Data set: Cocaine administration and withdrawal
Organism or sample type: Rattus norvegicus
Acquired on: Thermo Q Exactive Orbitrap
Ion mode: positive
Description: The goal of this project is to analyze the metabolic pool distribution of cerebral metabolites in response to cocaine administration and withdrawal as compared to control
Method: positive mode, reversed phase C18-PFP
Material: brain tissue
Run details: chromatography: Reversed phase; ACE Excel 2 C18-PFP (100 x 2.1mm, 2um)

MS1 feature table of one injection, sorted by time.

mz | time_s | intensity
838.9 | 39 | 3.5e4
486.8 | 39 | 3.2e4
973.3 | 39 | 3.1e4
292.9 | 40 | 1.3e5
441.1 | 40 | 1.0e5
523.8 | 40 | 1.0e5
940.3 | 40 | 7.9e4
340.9 | 40 | 7.7e4
860.5 | 40 | 5.3e4
897.6 | 40 | 5.0e4
931.9 | 40 | 4.9e4
555.7 | 40 | 4.6e4
340.2 | 40 | 4.2e4
84.2 | 40 | 3.7e4
406.7 | 40 | 3.2e4
277.1 | 40 | 1.3e5
313.1 | 40 | 8.3e4
431.0 | 40 | 6.9e4
738.7 | 40 | 5.2e4
276.2 | 40 | 4.5e4
438.7 | 40 | 3.9e4
361.5 | 40 | 3.6e4
272.9 | 40 | 1.1e5
270.0 | 40 | 9.6e4
306.0 | 40 | 7.5e4
994.6 | 40 | 3.5e4
306.9 | 41 | 1.1e5
294.9 | 41 | 8.6e4
299.9 | 41 | 7.2e4
291.1 | 41 | 5.9e4
362.8 | 41 | 5.4e4
333.8 | 41 | 9.3e4
265.2 | 41 | 8.4e4
356.0 | 41 | 7.6e4
319.9 | 41 | 6.3e4
326.4 | 41 | 6.0e4
174.2 | 41 | 5.7e4
319.1 | 41 | 3.7e4
299.3 | 41 | 3.2e4
188.0 | 42 | 1.2e5
